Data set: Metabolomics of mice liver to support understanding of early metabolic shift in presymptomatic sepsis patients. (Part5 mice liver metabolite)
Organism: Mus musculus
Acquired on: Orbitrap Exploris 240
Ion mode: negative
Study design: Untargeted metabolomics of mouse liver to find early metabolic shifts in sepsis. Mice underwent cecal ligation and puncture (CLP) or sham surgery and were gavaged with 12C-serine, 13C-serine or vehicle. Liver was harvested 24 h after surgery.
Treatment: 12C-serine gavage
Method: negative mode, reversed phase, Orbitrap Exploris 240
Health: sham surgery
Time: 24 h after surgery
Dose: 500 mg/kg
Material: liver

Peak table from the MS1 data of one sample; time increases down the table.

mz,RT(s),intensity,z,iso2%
406.198,434,2.0e5,-,-
167.108,434,9.1e4,-,-
255.066,434,7.5e4,-,-
230.986,434,4.6e4,-,-
271.119,434,4.6e4,-,-
294.982,434,3.7e4,-,-
185.082,435,1.6e5,-,-
183.005,435,1.3e5,-,-
249.032,436,1.1e5,-,-
593.308,436,6.1e4,-,-
557.331,436,5.9e4,-,-
671.323,436,5.5e4,-,-
603.336,436,5.1e4,-,-
390.240,436,2.4e5,1,-
299.934,436,1.3e5,-,-
301.932,436,5.9e4,-,-
504.233,436,5.7e4,-,-
199.098,436,4.1e4,-,-
125.097,437,1.6e5,-,-
332.020,437,1.1e5,-,-
209.079,437,9.2e4,-,-
224.027,437,8.0e4,-,-
287.022,437,7.1e4,-,-
299.096,437,7.0e4,-,-
276.994,437,5.1e4,-,-
328.026,437,5.0e4,-,-
241.039,438,2.2e5,-,-
339.956,438,2.2e5,1,-
225.025,438,6.9e4,-,-
429.251,438,6.3e4,-,-
242.038,438,4.5e4,-,-
102.934,438,4.2e4,-,-
352.853,438,6.7e4,-,-
155.071,438,4.7e4,-,-
543.244,439,8.8e4,-,-
255.070,439,7.3e4,-,-
475.256,439,6.6e4,-,-
348.051,440,9.5e4,-,-
271.166,440,7.2e4,-,-
275.150,440,4.8e4,-,-
717.395,440,4.2e4,-,-
145.087,441,9.0e4,-,-
734.410,441,8.1e4,-,-
214.145,442,2.9e5,-,-
231.124,442,1.8e5,-,-
303.145,442,8.8e4,-,-
271.061,442,1.8e5,-,-
258.171,442,4.2e4,-,-
528.177,443,2.9e5,1,-
524.165,443,1.1e5,-,-
528.341,443,6.9e4,-,-
357.196,443,6.1e4,-,-
255.062,444,9.6e4,-,-
371.255,444,9.2e4,1,-
231.160,444,4.5e4,-,-
102.934,444,4.5e4,-,-
259.119,444,4.0e4,-,-
241.039,444,1.5e5,-,-
241.073,444,8.5e4,-,-
224.027,444,8.4e4,-,-
225.025,444,6.7e4,-,-
625.430,444,5.9e4,-,-
385.961,444,5.7e4,-,-
185.082,445,1.4e5,-,-
434.233,445,6.7e4,-,-
485.280,446,2.8e5,1,-
599.274,446,2.5e5,1,-
521.257,446,2.2e5,-,-
548.276,446,1.7e5,-,-
523.254,446,8.4e4,-,-
544.263,446,7.5e4,-,-
273.134,446,4.4e4,-,-
210.077,446,8.3e4,-,-
251.129,446,6.2e4,-,-
213.113,446,4.7e4,-,-
243.172,447,6.1e4,-,-
300.026,448,5.9e4,-,-
301.023,448,3.8e4,-,-
416.277,448,1.5e5,-,-
370.271,448,7.9e4,-,-
431.229,448,5.1e4,-,-
403.197,448,5.0e4,-,-
317.208,448,4.4e4,-,-
152.035,448,3.9e4,-,-
165.979,450,2.2e5,-,-
159.103,450,8.9e4,-,-
102.934,450,4.8e4,-,-
168.103,451,8.3e4,-,-
285.182,451,4.2e4,-,-
185.118,452,1.1e5,-,-
269.085,452,7.1e4,-,-
294.065,453,6.0e4,-,-
188.951,453,5.2e4,-,-
417.213,454,1.0e5,1,-
250.976,455,2.3e5,-,-
134.988,455,1.4e5,-,-
152.035,455,7.9e4,-,-
287.150,455,7.3e4,-,-
345.155,456,1.1e5,-,-
159.103,457,4.8e4,-,-
225.113,458,5.4e4,-,-
251.096,458,5.1e4,-,-
221.082,458,8.3e4,-,-
102.934,458,5.1e4,-,-
239.129,459,3.9e4,-,-
325.166,460,4.4e4,-,-
413.191,460,5.9e4,-,-
241.145,460,4.5e4,-,-
431.229,461,2.6e5,1,-
329.085,462,1.6e5,-,-
452.923,462,5.3e4,-,-
373.045,462,5.3e4,-,-
171.947,462,4.9e4,-,-
133.907,462,5.0e4,-,-
199.134,463,2.5e5,-,-
283.101,463,6.1e4,-,-
433.104,463,5.6e4,-,-
415.234,463,5.4e4,-,-
298.047,464,1.8e5,-,-
387.099,464,1.6e5,-,-
249.113,464,1.6e5,-,-
299.044,464,1.4e5,-,-
173.118,464,1.1e5,-,-
315.058,464,1.1e5,-,-
223.028,464,8.8e4,-,-
426.952,464,3.8e4,-,-
281.027,464,1.7e5,-,-
227.129,464,1.2e5,-,-
429.051,464,7.3e4,-,-
102.934,464,6.0e4,-,-
440.041,464,5.2e4,-,-
301.166,464,4.5e4,-,-
426.968,466,1.3e5,-,-
416.207,466,9.2e4,-,-
348.220,466,8.1e4,-,-
318.872,466,3.9e4,-,-
327.164,466,3.9e4,-,-
253.145,467,1.3e5,-,-
676.797,467,7.9e4,-,-
459.980,468,1.4e5,-,-
102.934,468,6.9e4,-,-
211.134,468,5.2e4,-,-
193.087,468,1.0e5,-,-
470.838,468,7.5e4,-,-
530.866,468,7.1e4,-,-
384.935,468,6.4e4,-,-
598.854,468,5.7e4,-,-
688.752,469,5.7e4,-,-
396.959,470,2.8e5,-,-
381.987,470,2.1e5,-,-
451.970,470,8.9e4,-,-
371.958,470,8.5e4,-,-
427.989,470,7.5e4,-,-
173.118,470,6.8e4,-,-
309.173,470,4.6e4,-,-
442.167,470,5.2e4,-,-
323.150,470,3.9e4,-,-
229.144,471,1.2e5,-,-
223.901,471,6.9e4,-,-
228.908,471,3.8e4,-,-
197.902,471,3.7e4,-,-
398.887,471,3.7e4,-,-
542.822,472,9.6e4,-,-
315.229,472,7.2e4,-,-
152.978,472,5.2e4,-,-
386.859,472,4.1e4,-,-
294.954,472,5.7e4,-,-
315.181,474,1.2e5,-,-
384.861,474,8.5e4,-,-
541.824,474,3.7e4,-,-
437.241,474,9.2e4,-,-
420.251,475,1.1e5,-,-
362.941,475,5.9e4,-,-
436.133,476,3.7e4,-,-
316.948,476,1.3e5,-,-
219.951,476,7.2e4,-,-
498.785,476,4.3e4,-,-
158.939,476,4.0e4,-,-
396.891,477,9.2e4,-,-
610.810,477,5.7e4,-,-
480.811,478,3.7e4,-,-
428.070,478,2.0e5,1,32
438.098,478,1.9e5,-,-
248.887,478,1.3e5,-,-
407.169,478,1.2e5,-,-
239.067,478,1.0e5,-,-
462.805,478,9.6e4,-,-
223.134,478,9.1e4,-,-
418.041,478,8.2e4,-,-
236.105,478,6.4e4,-,-
102.933,479,6.8e4,-,-
180.067,479,5.4e4,-,-
435.206,480,8.8e4,-,-
380.922,480,4.9e4,-,-
195.139,481,1.0e5,-,-
412.192,481,7.3e4,-,-
141.936,481,4.3e4,-,-
385.163,481,4.2e4,-,-
657.749,481,4.0e4,-,-
147.947,481,3.9e4,-,-
